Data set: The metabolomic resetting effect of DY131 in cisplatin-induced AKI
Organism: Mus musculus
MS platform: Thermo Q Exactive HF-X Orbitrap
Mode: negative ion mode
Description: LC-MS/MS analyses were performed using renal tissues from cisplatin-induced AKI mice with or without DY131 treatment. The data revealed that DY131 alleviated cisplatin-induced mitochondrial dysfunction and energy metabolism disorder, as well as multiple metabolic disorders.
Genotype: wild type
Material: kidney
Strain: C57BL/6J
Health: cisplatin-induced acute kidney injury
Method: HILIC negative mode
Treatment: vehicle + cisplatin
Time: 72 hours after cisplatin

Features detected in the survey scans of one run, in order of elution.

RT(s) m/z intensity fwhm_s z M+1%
225 97.757 6.6e4 20 - -
225 233.079 6.1e4 9 - -
225 183.076 5.8e4 13 - -
225 295.227 4.3e4 4 - -
225 219.038 3.5e4 8 - -
226 95.024 1.1e5 9 - -
226 209.066 2.8e4 9 - -
227 271.227 9.4e4 4 - -
227 236.004 2.8e4 10 - -
228 84.044 1.7e5 4 - -
228 180.027 6.8e4 14 - -
228 269.212 4.2e4 5 - -
228 158.909 3.2e4 10 - -
229 476.278 2.3e5 4 - -
229 202.108 1.6e5 5 - -
229 116.034 8.3e4 15 - -
229 225.018 3.3e4 5 - -
229 227.201 2.8e4 6 - -
229 199.169 2.8e4 8 - -
229 140.034 2.7e4 7 - -
229 194.081 2.2e4 7 - -
229 241.216 1.8e4 7 - -
230 148.006 2.8e5 4 - -
230 132.867 6.5e4 9 - -
230 172.060 4.6e4 15 - -
230 203.049 3.9e4 6 - -
230 240.036 2.3e4 7 - -
231 226.996 7.2e4 9 - -
231 105.018 3.1e4 9 - -
232 156.990 1.4e5 13 - -
232 146.965 1.2e5 5 - -
232 248.095 1.3e5 4 - -
232 254.015 1.0e5 8 - -
232 197.042 9.8e4 7 - -
232 218.006 5.2e4 9 - -
232 172.957 3.0e4 8 - -
232 239.077 2.6e4 6 - -
233 180.999 1.9e5 4 - -
233 246.153 1.5e5 4 - -
233 584.393 1.2e5 4 - -
233 160.006 8.2e4 6 - -
234 157.122 1.1e5 72 - -
235 74.023 1.3e5 6 - -
235 173.985 5.0e4 5 - -
236 108.019 2.7e5 5 - -
236 412.147 1.2e5 4 - -
236 103.980 7.9e4 11 - -
237 186.112 2.1e5 4 - -
237 419.106 1.2e5 4 - -
237 105.978 1.1e5 35 - -
237 199.071 8.2e4 5 - -
237 126.030 7.6e4 30 - -
237 149.968 5.3e4 18 - -
238 169.061 2.2e5 13 - -
238 138.019 2.0e5 110 - -
238 92.024 1.2e5 4 - -
238 114.018 1.0e5 45 - -
238 349.076 9.8e4 4 - -
238 425.062 9.7e4 4 - -
238 205.064 6.2e4 6 - -
238 191.978 6.0e4 18 - -
238 73.028 4.5e4 32 - -
238 191.019 4.1e4 5 - -
240 410.131 1.0e5 5 - -
241 308.098 2.5e5 4 - -
242 201.037 2.9e5 5 - -
242 307.034 2.2e5 5 - -
243 247.013 1.3e5 5 - -
243 107.049 1.1e5 5 - -
243 171.026 1.0e5 7 - -
243 488.246 8.5e4 4 - -
244 74.024 4.9e4 6 - -
245 140.009 1.2e5 5 - -
245 158.081 4.1e4 12 - -
246 131.070 2.8e5 5 - -
246 178.050 5.4e4 7 - -
247 193.071 1.6e5 3 - -
247 261.029 1.5e5 4 - -
247 148.039 6.7e4 52 - -
247 147.065 6.3e4 7 - -
247 327.181 5.5e4 21 - -
248 145.049 2.0e5 4 - -
248 185.042 1.2e5 4 - -
248 176.987 5.6e4 7 - -
249 254.015 8.0e4 20 - -
250 221.066 4.4e4 19 - -
250 160.910 2.2e4 33 - -
251 99.007 2.5e5 14 - -
251 301.157 3.1e4 5 - -
251 240.098 3.1e4 6 - -
252 112.987 2.1e5 65 - -
252 143.045 9.9e4 6 - -
252 325.089 9.0e4 13 - -
252 923.503 8.1e4 4 - -
252 226.996 5.1e4 22 - -
252 469.101 4.9e4 6 - -
252 282.251 4.1e4 24 - -
252 134.893 3.5e4 11 - -
252 165.054 2.8e4 11 - -
253 150.041 2.5e5 4 - -
